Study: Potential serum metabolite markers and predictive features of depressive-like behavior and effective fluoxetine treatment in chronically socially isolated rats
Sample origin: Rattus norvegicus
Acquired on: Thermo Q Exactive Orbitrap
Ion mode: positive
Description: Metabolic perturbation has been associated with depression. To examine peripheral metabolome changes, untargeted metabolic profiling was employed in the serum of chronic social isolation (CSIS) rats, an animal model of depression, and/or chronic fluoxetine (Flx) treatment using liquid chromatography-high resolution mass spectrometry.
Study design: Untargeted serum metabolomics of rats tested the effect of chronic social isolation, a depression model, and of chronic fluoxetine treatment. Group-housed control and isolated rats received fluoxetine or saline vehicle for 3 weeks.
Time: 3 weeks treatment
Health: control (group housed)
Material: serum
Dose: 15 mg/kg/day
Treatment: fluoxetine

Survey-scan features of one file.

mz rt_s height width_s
83.057 6 1.5e5 20
82.048 10 2.5e5 22
105.042 21 3.0e5 32
83.071 21 2.7e4 46
83.081 24 3.6e4 39
81.047 24 3.5e4 32
83.047 24 2.9e4 32
83.073 24 2.9e4 46
83.075 24 2.3e4 39
104.107 42 5.2e5 28
74.096 42 3.7e5 50
370.367 42 9.2e4 14
390.336 42 4.5e4 14
183.101 46 1.1e6 14
83.065 46 7.3e4 25
896.767 49 4.4e5 20
83.058 49 3.8e5 45
447.382 53 1.7e6 10
671.574 53 1.5e6 10
445.366 53 1.2e6 10
706.611 53 1.1e6 10
872.767 53 4.2e5 27
303.231 56 1.7e6 10
754.595 56 1.6e6 10
317.210 56 1.4e6 10
319.226 56 1.2e6 10
335.221 56 1.0e6 10
117.070 56 9.7e5 13
119.085 56 8.6e5 17
131.085 56 8.4e5 13
315.195 56 7.9e5 10
147.116 56 6.9e5 10
161.132 56 6.5e5 13
333.205 56 6.1e5 10
193.122 56 6.0e5 17
175.148 56 5.8e5 13
165.091 56 5.4e5 13
105.070 56 5.4e5 10
115.054 56 5.2e5 13
135.117 56 4.9e5 10
295.226 56 4.8e5 17
145.101 56 4.6e5 10
128.062 56 4.6e5 13
153.127 56 4.5e5 13
121.101 56 4.3e5 13
133.101 56 4.1e5 24
149.096 56 3.9e5 10
152.070 56 3.9e5 17
143.085 56 3.5e5 17
123.116 56 3.1e5 10
91.054 56 3.0e5 10
95.085 56 2.9e5 20
109.101 56 2.7e5 20
141.070 56 2.6e5 13
132.080 56 2.4e5 17
107.085 56 2.3e5 10
179.106 56 2.3e5 17
151.075 56 2.2e5 17
166.041 56 1.5e5 20
200.164 56 1.4e5 24
171.138 56 1.1e5 17
846.752 56 1.1e5 17
183.101 59 1.4e6 13
512.414 59 1.2e6 17
351.215 59 6.7e5 13
251.163 59 4.7e5 10
386.252 59 4.7e5 24
123.080 59 4.1e5 13
171.149 59 4.0e5 17
556.440 59 3.9e5 17
337.236 59 3.8e5 10
233.153 59 3.7e5 10
251.185 59 3.5e5 20
235.169 59 3.1e5 13
194.117 59 2.8e5 20
353.231 59 2.8e5 17
169.086 59 2.7e5 13
83.049 59 2.6e5 17
151.111 59 2.5e5 13
219.137 59 2.5e5 17
177.091 59 2.4e5 13
135.080 59 2.3e5 13
195.137 59 2.1e5 24
237.148 59 2.0e5 10
373.200 59 1.9e5 14
207.137 59 1.9e5 24
169.122 59 1.8e5 10
224.127 59 1.8e5 17
167.106 59 1.7e5 24
137.096 59 1.6e5 13
367.211 59 1.5e5 27
139.075 59 1.4e5 24
277.142 59 1.3e5 20
209.117 59 1.3e5 17
109.065 59 1.1e5 13
282.278 59 9.5e4 17
614.482 59 8.4e4 24
60.045 63 1.7e6 14
344.227 63 1.3e6 20
114.091 63 1.2e6 17
116.070 63 9.9e5 20
84.057 63 9.8e5 27
130.065 63 9.1e5 20
874.781 63 7.8e5 17
106.065 63 6.0e5 14
226.143 63 5.7e5 10
61.040 63 5.3e5 14
84.081 63 4.2e5 49
627.533 63 4.2e5 20
212.128 63 3.8e5 14
139.111 63 3.7e5 20
125.096 63 3.5e5 14
128.107 63 2.6e5 20
848.766 63 2.5e5 20
101.071 63 2.3e5 20
170.117 63 2.3e5 14
306.205 63 2.2e5 14
284.330 63 2.1e5 20
269.137 63 2.0e5 10
67.042 63 1.9e5 67
72.081 63 1.5e5 31
182.117 63 1.4e5 10
102.066 63 1.2e5 20
209.128 63 1.1e5 21
599.502 63 1.1e5 20
162.091 63 1.0e5 10
144.081 63 9.2e4 24
104.107 66 6.5e5 17
208.133 66 3.5e5 14
206.117 66 1.7e5 14
199.144 66 1.6e5 10
189.102 66 1.2e5 10
178.122 66 6.9e4 10
223.169 70 7.3e5 10
167.117 70 4.1e5 14
169.133 70 4.1e5 10
192.138 70 3.5e5 17
137.071 70 2.8e5 14
216.159 70 2.7e5 10
153.065 70 2.3e5 10
296.134 70 8.9e4 14
108.081 70 8.4e4 20
386.135 73 7.1e5 24
301.215 73 4.0e5 14
216.101 73 1.8e5 10
150.091 73 1.4e5 17
266.130 73 5.7e4 14
183.101 76 1.3e6 14
177.102 76 8.4e5 17
111.055 76 2.9e5 14
151.086 76 2.6e5 14
158.096 76 2.1e5 17
205.097 76 1.3e5 20
130.061 76 1.1e5 17
85.039 76 6.8e4 17
100.039 76 3.4e4 20
204.101 76 3.3e4 14
155.070 80 1.9e5 10
155.117 80 1.3e5 17
228.159 80 1.2e5 14
166.086 83 1.2e6 13
186.112 83 9.7e5 10
223.051 83 9.6e5 17
251.084 83 8.5e5 20
200.127 83 8.2e5 17
351.215 83 7.2e5 20
252.158 83 6.9e5 13
214.143 83 5.5e5 17
154.049 83 5.3e5 10
120.080 83 4.8e5 13
322.200 83 4.4e5 13
205.041 83 4.3e5 13
267.169 83 4.1e5 13
270.169 83 4.1e5 17
208.096 83 4.0e5 13
244.153 83 3.8e5 20
268.190 83 3.7e5 10
227.138 83 3.4e5 13
168.101 83 3.4e5 13
177.046 83 3.1e5 13
222.112 83 2.9e5 13
225.048 83 2.9e5 24
296.184 83 2.8e5 13
154.086 83 2.7e5 23
242.138 83 2.7e5 13
237.122 83 2.5e5 13
333.205 83 2.4e5 13
228.122 83 2.4e5 13
181.097 83 2.4e5 26
341.210 83 2.3e5 13
224.127 83 2.2e5 13
241.154 83 2.2e5 20
226.107 83 1.8e5 13
190.086 83 1.8e5 10
282.169 83 1.7e5 13
216.122 83 1.6e5 23
255.112 83 1.5e5 26
237.148 83 1.4e5 13
286.164 83 1.4e5 13
269.137 83 1.4e5 20
